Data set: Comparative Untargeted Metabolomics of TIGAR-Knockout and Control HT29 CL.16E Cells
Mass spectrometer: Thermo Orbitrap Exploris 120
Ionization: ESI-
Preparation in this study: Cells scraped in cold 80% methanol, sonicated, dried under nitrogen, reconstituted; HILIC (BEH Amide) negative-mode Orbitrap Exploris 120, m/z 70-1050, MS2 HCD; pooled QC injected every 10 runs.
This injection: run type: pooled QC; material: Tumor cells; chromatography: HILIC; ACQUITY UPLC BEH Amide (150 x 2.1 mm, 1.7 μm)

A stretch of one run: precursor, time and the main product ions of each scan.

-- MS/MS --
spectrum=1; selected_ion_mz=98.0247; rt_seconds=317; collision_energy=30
78.959 100,
78.967 44

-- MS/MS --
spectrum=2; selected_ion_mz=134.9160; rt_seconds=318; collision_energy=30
109.942 100,
134.916 63,
66.010 36,
108.032 20,
93.020 18,
116.007 18,
107.036 11,
72.017 6,
117.009 5,
107.024 5

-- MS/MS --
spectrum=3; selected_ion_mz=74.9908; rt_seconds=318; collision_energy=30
57.993 100,
42.267 41,
55.023 39

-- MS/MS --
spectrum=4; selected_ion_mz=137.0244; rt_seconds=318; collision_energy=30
109.942 100,
111.937 76,
94.981 59,
78.959 23,
66.010 12,
76.970 9,
93.021 9,
137.025 8,
93.035 8,
41.999 6

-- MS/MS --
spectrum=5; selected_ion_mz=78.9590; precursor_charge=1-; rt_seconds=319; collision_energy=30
78.959 100,
49.226 2,
63.218 2

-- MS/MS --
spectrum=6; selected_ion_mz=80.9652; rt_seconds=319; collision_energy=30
80.965 100,
40.019 6

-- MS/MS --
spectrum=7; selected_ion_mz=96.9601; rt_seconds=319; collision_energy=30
96.960 100,
96.986 1,
96.939 1

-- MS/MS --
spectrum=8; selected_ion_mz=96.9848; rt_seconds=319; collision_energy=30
96.960 100,
96.986 1,
96.939 1

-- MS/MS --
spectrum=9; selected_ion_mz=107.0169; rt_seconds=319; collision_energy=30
107.017 100,
89.006 46,
66.010 31,
65.015 14,
91.090 10,
100.947 8

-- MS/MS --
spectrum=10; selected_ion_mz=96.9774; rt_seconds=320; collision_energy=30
78.959 100,
78.967 81

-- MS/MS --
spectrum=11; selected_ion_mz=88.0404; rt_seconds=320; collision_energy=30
88.040 100,
60.993 1

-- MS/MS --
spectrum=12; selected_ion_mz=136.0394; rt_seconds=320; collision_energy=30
109.942 100,
94.980 13,
66.010 11,
78.959 10,
93.020 8,
108.031 5,
76.970 4

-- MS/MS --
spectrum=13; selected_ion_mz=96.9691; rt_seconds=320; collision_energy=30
78.959 100,
78.967 62,
77.969 50

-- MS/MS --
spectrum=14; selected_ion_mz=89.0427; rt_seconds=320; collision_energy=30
89.043 100,
60.993 22,
43.019 8

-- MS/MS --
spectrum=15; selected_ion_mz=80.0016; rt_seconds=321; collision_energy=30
80.002 100,
40.019 14

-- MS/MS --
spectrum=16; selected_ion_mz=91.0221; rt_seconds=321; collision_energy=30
74.991 100,
91.022 81,
50.004 36,
70.028 5

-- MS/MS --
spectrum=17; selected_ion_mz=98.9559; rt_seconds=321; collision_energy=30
98.956 100,
41.998 8,
55.019 4,
57.068 3

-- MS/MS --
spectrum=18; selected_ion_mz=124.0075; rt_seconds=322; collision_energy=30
124.008 100,
78.959 80,
41.999 49,
79.958 45,
94.981 44,
53.044 28,
97.040 26

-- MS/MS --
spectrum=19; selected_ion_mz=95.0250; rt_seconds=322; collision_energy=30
76.970 100

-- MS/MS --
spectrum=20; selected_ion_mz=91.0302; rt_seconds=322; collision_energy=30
91.030 100,
74.991 83,
50.004 24,
59.014 5,
59.003 4

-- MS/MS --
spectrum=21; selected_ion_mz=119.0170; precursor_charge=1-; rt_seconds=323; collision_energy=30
78.959 100,
93.021 20,
77.970 6,
41.999 6,
76.970 4,
70.030 4,
66.010 4

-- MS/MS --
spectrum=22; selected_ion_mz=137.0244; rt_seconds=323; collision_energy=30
109.942 100,
111.938 86,
94.981 79,
78.959 28,
66.010 19,
137.026 13,
76.970 12,
93.035 10,
93.021 7,
110.946 5

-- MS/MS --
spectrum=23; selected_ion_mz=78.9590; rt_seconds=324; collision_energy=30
78.959 100

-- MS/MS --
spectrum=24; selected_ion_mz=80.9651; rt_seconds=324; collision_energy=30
80.965 100,
40.019 4

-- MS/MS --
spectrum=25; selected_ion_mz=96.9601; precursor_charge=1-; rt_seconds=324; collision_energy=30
78.959 100,
96.960 12,
77.970 7

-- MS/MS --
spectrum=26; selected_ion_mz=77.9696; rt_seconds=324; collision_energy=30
76.970 100,
77.970 7

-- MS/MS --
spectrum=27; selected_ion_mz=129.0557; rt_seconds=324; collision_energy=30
88.040 100

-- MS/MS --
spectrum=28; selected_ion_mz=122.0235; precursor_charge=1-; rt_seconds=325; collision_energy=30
78.959 100

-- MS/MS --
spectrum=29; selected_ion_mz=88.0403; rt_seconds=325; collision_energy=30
88.040 100,
88.063 1

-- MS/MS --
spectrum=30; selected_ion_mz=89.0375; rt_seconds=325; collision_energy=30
60.993 100,
43.019 44,
61.952 37

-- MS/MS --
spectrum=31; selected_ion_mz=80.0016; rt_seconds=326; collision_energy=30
78.959 100,
80.002 1

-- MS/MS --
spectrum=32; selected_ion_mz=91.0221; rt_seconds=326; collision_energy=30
74.991 100,
91.022 84,
50.004 41,
59.014 6,
64.038 6

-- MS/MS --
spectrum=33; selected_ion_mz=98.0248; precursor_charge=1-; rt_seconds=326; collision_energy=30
78.959 100

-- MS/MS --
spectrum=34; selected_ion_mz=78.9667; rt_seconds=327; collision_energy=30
78.959 100

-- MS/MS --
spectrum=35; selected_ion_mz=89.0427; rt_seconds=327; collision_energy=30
89.043 100,
60.993 19,
43.019 13,
59.014 3,
73.012 3

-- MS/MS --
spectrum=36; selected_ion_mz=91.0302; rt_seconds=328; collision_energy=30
74.991 100,
91.030 81,
50.003 21,
59.014 6,
65.014 5

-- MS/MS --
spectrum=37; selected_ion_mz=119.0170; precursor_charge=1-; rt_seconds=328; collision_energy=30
78.959 100,
93.021 11,
76.970 6,
77.970 5,
96.978 5,
70.030 5

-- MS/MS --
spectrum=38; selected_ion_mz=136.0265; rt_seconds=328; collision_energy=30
109.942 100,
66.010 23,
78.959 19,
136.026 17,
93.020 16,
94.981 16,
108.031 8,
76.970 4

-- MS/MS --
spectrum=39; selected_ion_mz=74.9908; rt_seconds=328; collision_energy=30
57.993 100,
74.990 73

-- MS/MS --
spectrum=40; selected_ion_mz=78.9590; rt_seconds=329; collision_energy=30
78.959 100,
77.970 2,
79.018 1,
79.030 1

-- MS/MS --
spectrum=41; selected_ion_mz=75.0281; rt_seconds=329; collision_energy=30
74.025 100,
75.028 4,
75.009 3,
75.022 1

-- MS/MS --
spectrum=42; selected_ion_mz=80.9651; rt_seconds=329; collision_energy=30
80.965 100,
40.019 5,
41.967 4,
49.915 3

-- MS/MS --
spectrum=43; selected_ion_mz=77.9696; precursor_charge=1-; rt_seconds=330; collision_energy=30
76.970 100,
77.970 8

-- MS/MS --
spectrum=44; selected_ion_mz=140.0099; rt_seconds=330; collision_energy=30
78.959 100,
97.988 14,
140.011 11,
113.935 6,
41.999 5

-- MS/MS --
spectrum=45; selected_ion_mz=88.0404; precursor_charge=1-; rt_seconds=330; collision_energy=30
88.040 100,
60.993 3,
43.019 1,
59.014 1

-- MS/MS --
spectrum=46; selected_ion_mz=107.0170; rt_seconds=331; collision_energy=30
107.017 100,
89.006 45,
66.010 24,
65.015 12,
59.996 11,
65.998 9,
86.905 8

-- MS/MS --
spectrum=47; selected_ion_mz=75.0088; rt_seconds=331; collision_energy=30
74.025 100,
75.028 4,
75.009 4

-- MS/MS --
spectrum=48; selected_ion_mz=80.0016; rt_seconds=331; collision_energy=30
78.959 100,
80.002 2,
79.030 1

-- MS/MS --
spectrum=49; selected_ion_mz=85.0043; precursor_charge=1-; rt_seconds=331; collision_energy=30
85.004 100,
41.999 20

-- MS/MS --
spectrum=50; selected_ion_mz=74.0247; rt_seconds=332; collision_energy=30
74.025 100,
57.993 1

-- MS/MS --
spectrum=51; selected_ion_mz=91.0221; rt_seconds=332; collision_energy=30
74.991 100,
91.022 93,
50.004 21,
65.014 6

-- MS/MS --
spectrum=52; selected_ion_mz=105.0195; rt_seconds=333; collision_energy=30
74.025 100

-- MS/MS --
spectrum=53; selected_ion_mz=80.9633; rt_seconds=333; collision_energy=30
80.965 100,
49.966 3

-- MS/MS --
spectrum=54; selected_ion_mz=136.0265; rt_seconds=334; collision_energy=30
109.942 100,
78.959 23,
66.010 10,
94.981 9,
93.021 8,
136.027 7,
108.032 6

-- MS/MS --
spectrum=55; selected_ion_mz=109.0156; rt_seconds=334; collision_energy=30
109.015 100,
66.035 30,
66.010 20,
82.030 14,
67.030 13,
105.884 9,
41.999 8

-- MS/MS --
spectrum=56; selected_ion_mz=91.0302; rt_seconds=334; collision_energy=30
74.991 100,
91.030 83,
50.004 24,
59.014 12,
87.865 5

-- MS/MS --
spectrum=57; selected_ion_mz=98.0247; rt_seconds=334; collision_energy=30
78.959 100

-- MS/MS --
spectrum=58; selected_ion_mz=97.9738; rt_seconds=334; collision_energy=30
78.959 100

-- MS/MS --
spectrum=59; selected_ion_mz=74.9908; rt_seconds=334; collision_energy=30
57.993 100

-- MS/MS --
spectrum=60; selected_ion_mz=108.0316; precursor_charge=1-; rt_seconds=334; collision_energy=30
108.031 100,
66.010 63,
89.006 26,
65.015 22,
75.960 17,
52.002 17

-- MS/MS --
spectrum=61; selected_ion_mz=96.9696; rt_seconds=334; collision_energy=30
78.959 100,
96.970 85

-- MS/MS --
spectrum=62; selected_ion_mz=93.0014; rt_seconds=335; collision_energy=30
74.991 100,
66.010 86,
65.014 78,
88.117 10,
64.015 9

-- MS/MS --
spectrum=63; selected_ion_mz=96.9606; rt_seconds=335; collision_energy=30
78.959 100

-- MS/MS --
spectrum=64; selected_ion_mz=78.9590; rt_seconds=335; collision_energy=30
78.959 100

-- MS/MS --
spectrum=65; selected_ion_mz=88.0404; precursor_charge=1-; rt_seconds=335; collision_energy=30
88.040 100,
59.014 5,
43.019 2,
60.993 1,
71.014 1

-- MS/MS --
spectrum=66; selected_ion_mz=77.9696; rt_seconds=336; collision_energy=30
59.328 100,
60.320 91

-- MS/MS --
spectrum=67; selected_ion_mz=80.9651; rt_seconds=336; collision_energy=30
80.964 100,
61.009 3

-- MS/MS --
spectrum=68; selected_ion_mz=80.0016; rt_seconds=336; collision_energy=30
78.959 100,
80.001 1

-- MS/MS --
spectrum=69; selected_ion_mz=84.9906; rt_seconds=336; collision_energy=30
84.991 100,
41.999 23,
59.922 9

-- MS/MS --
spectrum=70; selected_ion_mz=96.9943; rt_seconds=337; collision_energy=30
78.959 100

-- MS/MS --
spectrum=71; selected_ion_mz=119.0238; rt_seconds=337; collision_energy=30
76.970 100,
78.959 28,
93.021 16,
101.006 15,
94.981 14,
117.001 6,
60.975 5,
74.025 4

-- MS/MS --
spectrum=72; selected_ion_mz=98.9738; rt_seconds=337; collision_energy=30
98.974 100,
80.963 86,
78.959 40,
79.963 10

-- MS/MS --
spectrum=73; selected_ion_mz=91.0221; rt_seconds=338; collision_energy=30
91.022 100,
74.991 96,
50.004 19,
59.014 10

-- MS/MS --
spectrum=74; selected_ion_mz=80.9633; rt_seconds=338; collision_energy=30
80.965 100,
73.071 3

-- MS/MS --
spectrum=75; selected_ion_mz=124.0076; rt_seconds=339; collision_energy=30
78.959 100,
41.999 15,
79.957 14,
82.030 9

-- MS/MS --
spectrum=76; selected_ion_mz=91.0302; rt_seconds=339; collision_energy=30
74.991 100,
91.030 79,
50.004 11

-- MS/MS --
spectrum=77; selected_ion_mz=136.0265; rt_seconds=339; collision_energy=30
109.942 100,
78.959 25,
94.981 15,
66.010 4,
136.027 4

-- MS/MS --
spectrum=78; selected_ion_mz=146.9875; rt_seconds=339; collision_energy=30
66.010 100,
146.988 73,
92.013 68,
119.024 56,
76.962 29,
102.057 26,
108.991 19,
68.996 14,
118.016 14,
64.007 14

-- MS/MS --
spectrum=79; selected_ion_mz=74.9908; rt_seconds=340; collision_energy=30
74.990 100,
57.993 98,
53.547 33

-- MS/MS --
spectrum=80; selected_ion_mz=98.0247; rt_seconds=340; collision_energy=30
78.959 100

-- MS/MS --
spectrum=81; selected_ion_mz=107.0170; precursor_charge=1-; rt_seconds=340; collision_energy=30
107.017 100,
89.006 53,
66.010 13

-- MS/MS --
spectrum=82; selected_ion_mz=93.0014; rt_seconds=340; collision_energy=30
65.015 100,
66.010 76,
74.991 65,
65.998 18,
73.011 11,
75.991 11

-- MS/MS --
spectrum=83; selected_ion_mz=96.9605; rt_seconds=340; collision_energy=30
78.959 100

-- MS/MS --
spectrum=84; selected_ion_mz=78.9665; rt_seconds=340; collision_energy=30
78.959 100

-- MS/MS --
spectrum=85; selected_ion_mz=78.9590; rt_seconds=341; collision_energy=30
78.959 100

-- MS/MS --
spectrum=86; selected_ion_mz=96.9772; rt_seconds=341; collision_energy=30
78.959 100

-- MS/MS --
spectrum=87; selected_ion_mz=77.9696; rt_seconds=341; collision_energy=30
77.970 100,
54.406 47,
53.383 46,
69.854 42,
60.288 42,
51.798 41

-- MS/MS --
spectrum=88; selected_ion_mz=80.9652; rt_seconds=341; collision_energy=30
80.965 100,
80.001 36,
81.046 10,
79.958 7,
79.963 4

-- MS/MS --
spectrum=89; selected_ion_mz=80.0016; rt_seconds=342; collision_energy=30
78.959 100,
80.002 1

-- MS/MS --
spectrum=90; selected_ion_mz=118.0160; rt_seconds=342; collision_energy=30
76.970 100,
78.959 27,
101.006 17,
94.981 14,
118.016 10,
74.025 8,
60.975 6,
73.029 4

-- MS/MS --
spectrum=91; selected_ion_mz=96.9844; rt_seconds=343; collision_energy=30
78.959 100

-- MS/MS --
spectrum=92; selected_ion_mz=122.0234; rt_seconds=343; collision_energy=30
41.999 100,
94.981 17,
122.024 15,
78.967 12,
79.957 10,
96.977 10,
78.959 10,
94.030 4

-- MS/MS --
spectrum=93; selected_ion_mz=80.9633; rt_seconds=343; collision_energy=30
80.965 100,
80.002 35,
81.046 11,
79.963 5,
79.958 4

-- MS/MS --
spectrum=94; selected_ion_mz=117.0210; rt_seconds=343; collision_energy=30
117.020 100,
73.030 42,
74.025 38,
90.010 20

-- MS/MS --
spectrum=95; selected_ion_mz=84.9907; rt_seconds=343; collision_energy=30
84.991 100,
41.999 19

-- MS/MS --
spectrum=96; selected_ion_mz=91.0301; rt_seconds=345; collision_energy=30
91.030 100,
74.991 88,
50.004 25,
59.014 5

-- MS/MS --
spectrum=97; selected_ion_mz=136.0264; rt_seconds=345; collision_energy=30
109.942 100,
78.959 16,
94.980 9,
66.010 8,
93.020 8,
136.027 7,
108.031 5

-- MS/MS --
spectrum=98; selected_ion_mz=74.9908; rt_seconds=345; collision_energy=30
74.994 100,
57.993 79,
41.999 26,
51.213 26,
57.741 24,
59.113 23

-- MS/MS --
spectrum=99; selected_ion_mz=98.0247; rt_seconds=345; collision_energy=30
78.959 100

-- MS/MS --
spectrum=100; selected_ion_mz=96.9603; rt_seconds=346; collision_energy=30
78.959 100,
96.960 19

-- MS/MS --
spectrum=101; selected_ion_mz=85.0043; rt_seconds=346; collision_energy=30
85.004 100,
41.999 18,
70.915 8

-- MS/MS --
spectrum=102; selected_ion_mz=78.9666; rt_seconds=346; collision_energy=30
78.959 100,
77.970 1

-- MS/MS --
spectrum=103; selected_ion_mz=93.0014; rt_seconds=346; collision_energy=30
74.991 100,
66.010 80,
65.014 69,
65.999 16,
76.988 14,
91.066 10

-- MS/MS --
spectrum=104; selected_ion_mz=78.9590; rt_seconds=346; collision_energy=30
78.959 100,
77.970 1

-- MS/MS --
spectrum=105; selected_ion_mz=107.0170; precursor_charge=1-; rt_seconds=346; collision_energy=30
107.017 100,
89.007 52,
66.010 23,
83.919 9

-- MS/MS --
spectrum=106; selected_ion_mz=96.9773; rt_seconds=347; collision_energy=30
78.959 100

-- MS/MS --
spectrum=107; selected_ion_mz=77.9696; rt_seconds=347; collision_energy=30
77.970 100,
50.652 27,
58.411 27

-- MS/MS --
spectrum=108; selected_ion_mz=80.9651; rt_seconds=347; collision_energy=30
80.965 100,
40.019 6

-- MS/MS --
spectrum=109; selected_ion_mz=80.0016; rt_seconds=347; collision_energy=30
78.959 100,
80.002 3,
79.957 1

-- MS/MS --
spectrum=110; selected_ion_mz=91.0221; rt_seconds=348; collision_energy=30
74.991 100,
91.022 66,
50.003 19,
87.985 4

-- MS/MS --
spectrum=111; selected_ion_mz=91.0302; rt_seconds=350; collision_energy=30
74.991 100,
91.030 61,
50.004 16,
59.014 6

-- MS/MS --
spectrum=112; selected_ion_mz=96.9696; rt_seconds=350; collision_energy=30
78.959 100,
96.970 85

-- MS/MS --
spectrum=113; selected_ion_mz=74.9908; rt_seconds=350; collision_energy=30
74.994 100,
57.993 77,
48.406 25,
63.633 25

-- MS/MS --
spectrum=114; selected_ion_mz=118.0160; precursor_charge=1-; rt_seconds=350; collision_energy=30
76.970 100,
78.959 17,
94.981 16,
101.006 16,
74.025 8,
118.015 8,
60.975 6,
73.029 4

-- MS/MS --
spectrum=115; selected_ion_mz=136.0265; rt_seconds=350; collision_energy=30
109.942 100,
78.959 9,
66.010 4

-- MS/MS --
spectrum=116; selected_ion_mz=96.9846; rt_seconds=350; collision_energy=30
78.959 100

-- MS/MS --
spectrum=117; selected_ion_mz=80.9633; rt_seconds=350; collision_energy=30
80.965 100,
40.019 4

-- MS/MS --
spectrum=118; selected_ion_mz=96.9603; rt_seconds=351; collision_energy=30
78.959 100,
96.960 28
